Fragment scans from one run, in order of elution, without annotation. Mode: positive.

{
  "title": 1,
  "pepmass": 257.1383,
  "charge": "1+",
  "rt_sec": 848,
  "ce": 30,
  "peak_mz": [50.033, 105.074, 170.034],
  "height": [990, 1000, 910]
}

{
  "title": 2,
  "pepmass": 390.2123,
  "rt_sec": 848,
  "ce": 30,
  "peak_mz": [57.927, 71.086, 106.043, 149.023, 199.925],
  "height": [133, 154, 113, 1000, 124]
}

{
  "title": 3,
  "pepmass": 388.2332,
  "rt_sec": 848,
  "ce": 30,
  "peak_mz": [50.332, 55.211, 55.737, 57.965, 81.351, 88.112, 171.454, 226.099, 288.463],
  "height": [353, 367, 400, 371, 318, 1000, 320, 390, 351]
}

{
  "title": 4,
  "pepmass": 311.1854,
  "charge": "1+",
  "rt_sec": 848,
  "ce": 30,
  "peak_mz": [247.870, 289.057, 293.029],
  "height": [967, 1000, 912]
}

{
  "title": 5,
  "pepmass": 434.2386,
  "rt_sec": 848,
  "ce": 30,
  "peak_mz": [51.032, 88.112, 95.012, 97.065, 157.844, 210.841],
  "height": [742, 1000, 797, 787, 706, 782]
}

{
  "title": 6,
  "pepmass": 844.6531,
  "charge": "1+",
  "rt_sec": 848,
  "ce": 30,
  "peak_mz": [184.073, 786.594],
  "height": [1000, 89]
}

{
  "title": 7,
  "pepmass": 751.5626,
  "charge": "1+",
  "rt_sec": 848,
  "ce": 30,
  "peak_mz": [88.112, 89.115],
  "height": [1000, 109]
}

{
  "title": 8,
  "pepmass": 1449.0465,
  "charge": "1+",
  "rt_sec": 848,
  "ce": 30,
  "peak_mz": [184.073, 185.078, 786.599, 787.613],
  "height": [1000, 75, 51, 54]
}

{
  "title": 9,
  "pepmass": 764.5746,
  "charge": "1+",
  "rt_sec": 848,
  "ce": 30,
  "peak_mz": [102.128],
  "height": [1000]
}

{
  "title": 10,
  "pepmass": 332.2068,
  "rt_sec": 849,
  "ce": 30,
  "peak_mz": [50.377, 53.541, 67.134, 186.104],
  "height": [1000, 992, 983, 838]
}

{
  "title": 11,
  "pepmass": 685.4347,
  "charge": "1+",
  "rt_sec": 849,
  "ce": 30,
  "peak_mz": [76.160, 685.435],
  "height": [57, 1000]
}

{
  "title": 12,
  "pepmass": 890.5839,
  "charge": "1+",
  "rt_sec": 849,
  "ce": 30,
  "peak_mz": [146.982, 184.073, 224.228, 625.519, 749.503, 808.582],
  "height": [754, 497, 293, 777, 549, 1000]
}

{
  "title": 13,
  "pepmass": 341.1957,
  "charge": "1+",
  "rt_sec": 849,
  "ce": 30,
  "peak_mz": [70.923, 82.909, 236.893, 336.694],
  "height": [752, 772, 783, 1000]
}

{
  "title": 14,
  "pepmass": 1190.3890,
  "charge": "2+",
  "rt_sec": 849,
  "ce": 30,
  "peak_mz": [184.074, 247.004, 536.312, 639.869, 1638.362],
  "height": [1000, 293, 283, 265, 300]
}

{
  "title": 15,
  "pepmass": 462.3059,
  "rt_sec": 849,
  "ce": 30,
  "peak_mz": [57.022, 98.964, 102.128, 125.873, 271.854],
  "height": [837, 906, 807, 1000, 844]
}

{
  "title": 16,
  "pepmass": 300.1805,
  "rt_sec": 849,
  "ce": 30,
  "peak_mz": [58.825],
  "height": [1000]
}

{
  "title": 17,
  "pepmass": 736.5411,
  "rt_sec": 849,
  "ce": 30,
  "peak_mz": [159.102, 161.095, 495.266, 551.331, 607.398, 607.575],
  "height": [344, 290, 737, 1000, 652, 365]
}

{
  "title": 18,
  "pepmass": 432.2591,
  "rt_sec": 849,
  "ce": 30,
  "peak_mz": [59.729, 59.876, 70.279, 88.112, 94.581, 161.865],
  "height": [563, 516, 525, 1000, 514, 597]
}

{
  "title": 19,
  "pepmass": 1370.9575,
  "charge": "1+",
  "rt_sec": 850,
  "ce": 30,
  "peak_mz": [439.203, 440.208, 495.266, 496.269, 551.328, 552.332, 552.441, 553.335, 607.391, 608.394, 609.399, 663.453, 664.457, 665.454],
  "height": [89, 39, 743, 332, 944, 574, 21, 29, 1000, 826, 37, 905, 698, 47]
}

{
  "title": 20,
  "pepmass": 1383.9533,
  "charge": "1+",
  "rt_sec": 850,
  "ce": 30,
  "peak_mz": [298.882, 551.330, 607.396, 629.368, 663.454, 708.826, 1038.767, 1338.852],
  "height": [290, 501, 824, 268, 1000, 269, 273, 298]
}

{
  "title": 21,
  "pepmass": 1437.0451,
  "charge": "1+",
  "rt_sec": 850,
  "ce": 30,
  "peak_mz": [184.073, 1278.878],
  "height": [1000, 121]
}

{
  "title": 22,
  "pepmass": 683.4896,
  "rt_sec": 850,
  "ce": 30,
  "peak_mz": [130.904, 440.206, 441.211, 442.215, 496.271, 497.271, 498.275, 552.333, 553.334, 554.337, 608.396, 609.397, 610.400, 665.462, 666.463],
  "height": [55, 73, 108, 99, 333, 948, 640, 228, 835, 915, 121, 454, 1000, 75, 472]
}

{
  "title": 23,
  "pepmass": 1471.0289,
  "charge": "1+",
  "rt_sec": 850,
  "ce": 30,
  "peak_mz": [184.074, 349.652, 468.246, 603.534, 604.539, 625.516, 626.518, 749.513, 750.521, 808.583, 809.566],
  "height": [579, 388, 445, 566, 737, 615, 882, 718, 528, 1000, 580]
}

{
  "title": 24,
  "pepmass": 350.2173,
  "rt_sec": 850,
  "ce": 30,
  "peak_mz": [64.160, 87.242, 119.165, 200.064, 233.640],
  "height": [965, 1000, 889, 950, 888]
}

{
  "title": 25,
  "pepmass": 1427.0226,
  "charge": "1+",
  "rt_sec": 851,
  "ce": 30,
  "peak_mz": [392.273, 682.030],
  "height": [892, 1000]
}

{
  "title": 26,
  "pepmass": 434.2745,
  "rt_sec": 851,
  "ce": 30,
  "peak_mz": [77.095, 89.027, 138.840, 246.030],
  "height": [984, 1000, 897, 888]
}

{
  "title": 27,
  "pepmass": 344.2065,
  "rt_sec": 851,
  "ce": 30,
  "peak_mz": [60.248, 88.683, 89.463, 89.864, 90.225, 115.616, 267.869],
  "height": [838, 788, 850, 1000, 877, 803, 800]
}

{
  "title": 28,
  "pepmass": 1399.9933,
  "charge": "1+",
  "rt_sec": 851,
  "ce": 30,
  "peak_mz": [342.619, 410.555],
  "height": [956, 1000]
}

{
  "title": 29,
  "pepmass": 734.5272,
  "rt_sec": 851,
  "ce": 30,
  "peak_mz": [80.925, 81.070, 184.074, 211.988, 422.272, 474.226, 577.463, 605.554],
  "height": [116, 161, 458, 132, 138, 119, 143, 1000]
}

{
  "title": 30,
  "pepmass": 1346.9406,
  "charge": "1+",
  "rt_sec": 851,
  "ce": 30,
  "peak_mz": [440.206, 495.267, 496.269, 497.272, 498.277, 551.328, 552.332, 553.335, 554.338, 555.341, 607.390, 608.394, 609.397, 610.400, 611.406, 663.452, 664.458, 665.460, 666.464, 667.468, 685.435],
  "height": [34, 135, 232, 191, 60, 124, 290, 238, 110, 23, 88, 239, 292, 146, 32, 52, 167, 215, 130, 40, 1000]
}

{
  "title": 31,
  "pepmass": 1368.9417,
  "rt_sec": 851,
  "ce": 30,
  "peak_mz": [266.973, 439.204, 460.870, 495.266, 551.329, 565.523, 607.392, 663.453, 741.568, 1277.409],
  "height": [63, 70, 57, 852, 889, 103, 892, 1000, 61, 71]
}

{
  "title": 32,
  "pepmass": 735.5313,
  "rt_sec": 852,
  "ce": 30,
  "peak_mz": [184.074, 248.052, 282.214, 551.330, 606.554],
  "height": [521, 291, 296, 512, 1000]
}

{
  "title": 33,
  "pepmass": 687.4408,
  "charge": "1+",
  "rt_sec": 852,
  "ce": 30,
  "peak_mz": [177.024, 356.986, 450.530, 462.772, 503.252, 548.492, 687.442],
  "height": [12, 12, 12, 11, 12, 11, 1000]
}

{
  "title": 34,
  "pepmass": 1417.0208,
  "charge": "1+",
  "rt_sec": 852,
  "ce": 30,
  "peak_mz": [276.293, 433.905, 606.509, 611.537, 612.547, 613.550, 675.236],
  "height": [292, 295, 325, 818, 827, 1000, 317]
}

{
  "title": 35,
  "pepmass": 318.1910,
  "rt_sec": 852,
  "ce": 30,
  "peak_mz": [177.384],
  "height": [1000]
}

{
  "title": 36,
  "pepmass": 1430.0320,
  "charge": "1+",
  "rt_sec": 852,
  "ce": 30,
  "peak_mz": [263.123, 333.241, 341.305, 627.535, 685.431, 986.488],
  "height": [105, 120, 352, 1000, 206, 122]
}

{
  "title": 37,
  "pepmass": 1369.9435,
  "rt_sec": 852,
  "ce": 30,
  "peak_mz": [439.203, 495.265, 495.359, 496.270, 551.329, 552.333, 607.391, 608.394, 663.454, 664.458],
  "height": [55, 616, 23, 51, 870, 51, 1000, 60, 883, 63]
}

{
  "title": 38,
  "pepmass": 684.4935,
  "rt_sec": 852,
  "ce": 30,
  "peak_mz": [74.895, 81.070, 107.085, 147.873, 200.060, 361.275, 363.288, 384.653, 497.270, 498.274, 499.280, 524.815, 553.331, 554.337, 555.342, 610.407, 611.396, 667.461],
  "height": [246, 313, 282, 240, 280, 800, 764, 229, 765, 958, 646, 242, 378, 770, 1000, 647, 704, 318]
}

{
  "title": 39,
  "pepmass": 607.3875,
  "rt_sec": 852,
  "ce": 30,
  "peak_mz": [383.140, 439.203, 495.265, 496.269, 551.328, 607.390],
  "height": [94, 380, 1000, 44, 278, 39]
}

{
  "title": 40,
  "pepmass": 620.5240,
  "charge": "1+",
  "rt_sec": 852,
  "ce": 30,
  "peak_mz": [107.085, 184.072, 290.293, 335.781, 419.908],
  "height": [630, 1000, 720, 674, 576]
}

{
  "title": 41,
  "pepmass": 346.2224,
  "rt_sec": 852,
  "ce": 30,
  "peak_mz": [109.773, 167.217, 199.215, 200.275, 211.223],
  "height": [764, 1000, 943, 788, 801]
}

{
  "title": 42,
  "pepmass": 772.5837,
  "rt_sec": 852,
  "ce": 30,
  "peak_mz": [86.060, 86.096, 102.955, 113.060, 137.132, 170.057, 184.073, 185.077, 186.079, 195.792, 423.155, 603.533],
  "height": [46, 36, 24, 54, 30, 39, 1000, 94, 35, 30, 28, 207]
}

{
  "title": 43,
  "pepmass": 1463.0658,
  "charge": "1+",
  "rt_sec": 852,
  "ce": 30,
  "peak_mz": [184.073, 556.254, 800.622, 1435.045],
  "height": [1000, 56, 72, 50]
}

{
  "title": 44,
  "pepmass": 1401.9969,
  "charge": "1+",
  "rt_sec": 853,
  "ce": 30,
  "peak_mz": [152.384, 193.561, 210.335, 342.222, 361.271, 562.912],
  "height": [991, 903, 905, 872, 1000, 863]
}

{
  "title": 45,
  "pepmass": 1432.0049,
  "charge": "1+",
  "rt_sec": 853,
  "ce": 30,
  "peak_mz": [149.134, 163.151, 188.091, 203.179, 267.269, 330.278, 341.305, 342.310, 627.535, 628.538, 629.545, 738.844, 762.302],
  "height": [27, 33, 28, 80, 40, 38, 604, 166, 1000, 811, 43, 32, 28]
}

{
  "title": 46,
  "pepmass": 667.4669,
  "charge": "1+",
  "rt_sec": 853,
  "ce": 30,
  "peak_mz": [384.145, 385.147, 386.150, 440.206, 441.209, 442.212, 443.216, 495.268, 496.268, 497.272, 498.275, 499.278, 552.333, 553.335, 554.338, 555.341, 609.399, 610.402, 611.404, 667.469],
  "height": [30, 50, 31, 95, 245, 230, 100, 31, 188, 681, 1000, 542, 26, 214, 538, 416, 30, 152, 208, 42]
}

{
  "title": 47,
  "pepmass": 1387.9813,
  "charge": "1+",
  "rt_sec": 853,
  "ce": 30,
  "peak_mz": [335.258, 392.293, 585.517, 613.495, 1338.157],
  "height": [1000, 180, 90, 78, 87]
}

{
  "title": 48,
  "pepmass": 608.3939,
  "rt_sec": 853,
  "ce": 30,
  "peak_mz": [383.141, 384.144, 439.203, 440.206, 495.266, 496.269, 497.272, 551.328, 552.331, 608.394],
  "height": [74, 69, 222, 343, 398, 1000, 34, 63, 314, 50]
}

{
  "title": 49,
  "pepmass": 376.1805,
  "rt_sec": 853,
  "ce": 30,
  "peak_mz": [56.353, 60.173, 65.832, 306.844],
  "height": [858, 800, 1000, 833]
}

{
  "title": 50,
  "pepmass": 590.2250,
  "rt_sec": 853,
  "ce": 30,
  "peak_mz": [83.086, 97.065, 107.923, 245.170],
  "height": [980, 1000, 697, 709]
}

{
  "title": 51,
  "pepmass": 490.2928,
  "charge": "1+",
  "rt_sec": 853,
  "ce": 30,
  "peak_mz": [52.583, 68.678, 72.044, 127.473, 177.257],
  "height": [190, 196, 1000, 197, 195]
}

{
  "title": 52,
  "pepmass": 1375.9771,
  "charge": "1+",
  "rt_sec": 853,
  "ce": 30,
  "peak_mz": [184.075, 202.830, 273.753, 496.273, 497.269, 552.328, 553.341, 554.333, 609.397, 610.404, 664.457, 666.465, 767.107, 869.608, 947.564],
  "height": [644, 472, 487, 716, 547, 700, 995, 537, 659, 1000, 872, 679, 494, 660, 512]
}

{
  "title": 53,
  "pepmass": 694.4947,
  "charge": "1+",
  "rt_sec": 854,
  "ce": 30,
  "peak_mz": [495.263, 496.271, 552.331, 608.397, 664.464],
  "height": [453, 1000, 972, 923, 523]
}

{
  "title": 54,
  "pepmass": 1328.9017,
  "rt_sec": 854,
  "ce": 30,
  "peak_mz": [383.140, 384.145, 439.201, 440.205, 441.208, 495.266, 496.173, 496.269, 497.272, 498.274, 551.329, 552.331, 553.334, 554.337, 607.391, 608.395, 609.398, 610.403, 663.452, 664.458, 665.459, 666.463],
  "height": [33, 34, 148, 170, 68, 685, 34, 1000, 549, 98, 466, 897, 539, 149, 241, 626, 438, 102, 75, 209, 215, 75]
}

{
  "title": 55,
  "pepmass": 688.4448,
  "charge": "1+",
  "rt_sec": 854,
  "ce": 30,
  "peak_mz": [89.059, 133.086, 210.845, 218.254, 218.280, 241.827, 267.050, 285.243, 603.786, 688.446],
  "height": [188, 102, 77, 98, 86, 80, 83, 88, 114, 1000]
}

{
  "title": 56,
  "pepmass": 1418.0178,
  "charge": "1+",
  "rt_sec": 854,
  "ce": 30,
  "peak_mz": [157.105, 375.162, 456.081, 611.539, 612.546, 613.550, 614.554, 615.536, 1178.899],
  "height": [285, 227, 219, 370, 1000, 798, 274, 361, 266]
}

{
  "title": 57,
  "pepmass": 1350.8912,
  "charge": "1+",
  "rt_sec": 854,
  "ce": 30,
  "peak_mz": [239.182, 685.438, 686.283, 686.439, 686.593, 687.442, 688.447],
  "height": [23, 447, 26, 1000, 27, 840, 260]
}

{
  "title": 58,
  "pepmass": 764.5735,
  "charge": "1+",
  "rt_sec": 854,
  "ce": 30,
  "peak_mz": [102.128],
  "height": [1000]
}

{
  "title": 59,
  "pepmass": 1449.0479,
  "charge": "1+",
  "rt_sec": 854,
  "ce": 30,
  "peak_mz": [169.165, 184.073, 185.078, 222.177, 637.152],
  "height": [69, 1000, 74, 79, 71]
}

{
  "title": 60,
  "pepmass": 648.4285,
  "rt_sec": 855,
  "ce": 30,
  "peak_mz": [77.212, 95.627, 167.227, 194.165, 235.541, 426.050],
  "height": [829, 1000, 858, 836, 789, 792]
}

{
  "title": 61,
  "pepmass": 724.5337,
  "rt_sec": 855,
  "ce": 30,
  "peak_mz": [216.149, 287.037, 388.270, 495.263, 496.273, 551.333, 552.333, 553.332, 608.396, 609.400, 665.465],
  "height": [539, 458, 442, 705, 1000, 483, 555, 855, 658, 854, 506]
}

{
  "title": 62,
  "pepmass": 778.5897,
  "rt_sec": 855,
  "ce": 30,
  "peak_mz": [86.097, 116.143, 125.000, 184.073, 185.077, 186.078],
  "height": [25, 436, 25, 1000, 281, 183]
}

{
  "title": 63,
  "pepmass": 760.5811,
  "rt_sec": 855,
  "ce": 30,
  "peak_mz": [89.060, 90.003, 108.129, 123.117, 149.133, 184.073, 185.077, 205.811, 317.245, 419.063, 619.538],
  "height": [39, 34, 31, 37, 35, 1000, 91, 32, 32, 32, 34]
}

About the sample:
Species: Caenorhabditis elegans
Acquired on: Thermo Orbitrap ID-X Tribrid
Study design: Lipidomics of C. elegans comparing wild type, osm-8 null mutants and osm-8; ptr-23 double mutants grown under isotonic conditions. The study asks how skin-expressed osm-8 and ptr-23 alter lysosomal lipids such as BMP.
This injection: material: whole worms (day 1 adults); genotype: osm-8(dr170) ptr-23(dr180) double mutant; method: positive mode lipidomics, C18; time: day 1 adult; medium: NGM plates with OP50, 51 mM NaCl
Project: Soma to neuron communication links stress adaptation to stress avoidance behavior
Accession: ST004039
